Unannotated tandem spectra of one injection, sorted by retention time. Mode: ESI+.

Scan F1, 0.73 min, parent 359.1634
265.1178; 8 | 262.1497; 5 | 247.1077; 5 | 245.1230; 6 | 223.1072; 2 | 220.0969; 2 | 202.0856; 5 | 175.1177; 10 | 158.0916; 8 | 157.1320; 2 | 147.0428; 3 | 137.0777; 8 | 136.0747; 100 | 130.0597; 4 | 119.0482; 15 | 116.0690; 4 | 115.0850; 2 | 112.0857; 2 | 102.0541; 2 | 91.0533; 14 | 86.0956; 3 | 84.0439; 3

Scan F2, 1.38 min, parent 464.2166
334.1201; 11 | 333.1191; 33 | 294.1118; 12 | 288.1754; 10 | 287.1716; 11 | 276.1003; 37 | 237.0885; 59 | 228.1329; 32 | 219.0786; 29 | 202.0792; 50 | 190.0509; 19 | 189.0853; 10 | 174.0844; 13 | 171.1111; 69 | 151.0585; 10 | 150.0571; 100 | 145.0626; 13 | 143.1166; 16 | 143.0792; 12 | 133.0303; 23 | 104.0530; 12 | 86.0952; 42

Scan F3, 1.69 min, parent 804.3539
804.3530; 100 | 788.3414; 5 | 787.3438; 22 | 786.3420; 49 | 699.3113; 4 | 681.2936; 4 | 667.2942; 15 | 600.2369; 4 | 582.2278; 4 | 562.2524; 4 | 544.2422; 8 | 513.2047; 7 | 463.1771; 11 | 445.1687; 9 | 376.1487; 8 | 348.1566; 4 | 332.1345; 34 | 236.1220; 8 | 235.1181; 51 | 234.1340; 14 | 213.0873; 15 | 110.0709; 5

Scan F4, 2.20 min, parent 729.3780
729.3790; 71 | 514.2687; 9 | 513.2645; 38 | 496.2619; 11 | 495.2537; 30 | 478.2368; 7 | 477.2473; 17 | 413.2234; 4 | 412.2194; 18 | 394.2076; 11 | 379.1622; 10 | 326.1896; 10 | 325.1860; 55 | 318.1666; 8 | 297.1902; 5 | 228.1315; 5 | 227.1207; 9 | 226.1179; 100 | 217.1170; 21 | 198.1227; 15 | 115.0853; 5 | 70.0655; 5

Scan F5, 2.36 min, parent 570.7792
548.2797; 5 | 547.2812; 15 | 460.2507; 5 | 356.1902; 4 | 331.1711; 3 | 284.1595; 3 | 278.1562; 4 | 277.1542; 14 | 250.1615; 10 | 249.1590; 51 | 227.1123; 4 | 217.1167; 13 | 217.0791; 4 | 215.1369; 4 | 189.0851; 11 | 171.0764; 5 | 161.0912; 6 | 137.0778; 9 | 136.0744; 100 | 112.0856; 2 | 102.0543; 3 | 86.0952; 7

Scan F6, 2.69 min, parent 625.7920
625.7917; 9 | 624.0307; 14 | 623.0302; 84 | 622.0270; 38 | 541.0071; 7 | 540.0018; 8 | 452.1874; 5 | 431.2375; 14 | 424.1911; 6 | 393.1375; 22 | 376.1131; 6 | 294.1788; 9 | 285.1337; 8 | 278.1117; 14 | 261.0849; 7 | 250.1181; 5 | 233.0906; 19 | 230.0764; 6 | 201.1209; 5 | 137.0773; 9 | 136.0740; 100 | 110.0699; 16

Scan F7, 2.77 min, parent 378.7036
377.1438; 32 | 359.1346; 4 | 244.0888; 13 | 243.0854; 100 | 216.0760; 6 | 200.0792; 7 | 198.0645; 9 | 183.1497; 3 | 175.1173; 4 | 172.1122; 3 | 172.0848; 18 | 159.0906; 3 | 147.1118; 4 | 140.0695; 2 | 137.0788; 3 | 136.0742; 17 | 129.1007; 7 | 120.0801; 7 | 119.0470; 2 | 110.0704; 4 | 86.0951; 3 | 84.0805; 4

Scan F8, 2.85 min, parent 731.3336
731.3330; 91 | 715.3275; 7 | 714.3253; 32 | 713.3234; 73 | 595.2798; 9 | 594.2733; 26 | 513.2065; 11 | 463.1800; 12 | 376.1494; 23 | 350.1434; 11 | 333.1373; 17 | 332.1338; 79 | 288.1450; 7 | 251.1001; 12 | 236.1197; 15 | 235.1173; 100 | 234.1339; 27 | 219.1316; 16 | 213.0853; 46 | 185.0908; 7 | 136.0745; 7 | 110.0699; 22

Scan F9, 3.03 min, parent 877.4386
877.4382; 36 | 578.2985; 10 | 577.2945; 33 | 560.2853; 13 | 559.2852; 35 | 549.2985; 13 | 448.2170; 23 | 446.2021; 10 | 431.2291; 10 | 430.2275; 16 | 413.2178; 10 | 412.2169; 25 | 344.1947; 7 | 329.1804; 7 | 311.1693; 7 | 302.1512; 14 | 301.1484; 100 | 299.1325; 15 | 284.1226; 9 | 249.1208; 7 | 212.1007; 19 | 204.0959; 8

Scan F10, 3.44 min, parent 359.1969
338.1757; 15 | 320.1703; 20 | 251.1447; 8 | 245.1836; 12 | 239.1096; 9 | 227.1737; 10 | 221.1022; 11 | 200.1819; 9 | 199.1781; 51 | 195.0855; 8 | 173.1277; 13 | 166.0867; 14 | 132.0978; 7 | 131.0460; 7 | 129.1028; 6 | 121.0831; 8 | 120.0788; 80 | 111.0714; 10 | 110.0688; 70 | 87.0989; 10 | 86.0944; 100 | 72.0810; 6

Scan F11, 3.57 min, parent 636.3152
399.1657; 8 | 394.1569; 8 | 332.1580; 7 | 331.0793; 16 | 293.1080; 8 | 265.1165; 12 | 263.1356; 10 | 249.1214; 15 | 244.1632; 46 | 237.1208; 17 | 222.1287; 13 | 221.1257; 100 | 176.1045; 11 | 159.0889; 12 | 147.1098; 10 | 136.0743; 15 | 132.0997; 8 | 130.0629; 8 | 129.1003; 15 | 120.0789; 21 | 101.0684; 12 | 86.0943; 10

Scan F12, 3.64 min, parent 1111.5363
1111.5361; 100 | 1094.5170; 6 | 981.4450; 7 | 980.4416; 13 | 963.4165; 6 | 909.4051; 6 | 892.3801; 5 | 812.3908; 6 | 796.3652; 5 | 795.3621; 12 | 667.3034; 6 | 649.3230; 5 | 639.3076; 5 | 518.2314; 6 | 496.2169; 5 | 445.2370; 12 | 428.2125; 5 | 427.2260; 5 | 333.1539; 4 | 314.1437; 4 | 300.1516; 6 | 243.1060; 4

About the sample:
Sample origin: Mus musculus
MS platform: maXis
Time: day 15
Extract: 50% methanol
Material: feces
Treatment: Salmonella infection
Method: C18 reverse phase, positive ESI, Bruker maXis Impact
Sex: female
Health: unhealthy (Salmonella infected)
Title: SEED - Mouse Fecal Samples
Keywords: mouse, fecal, CMI, SEED
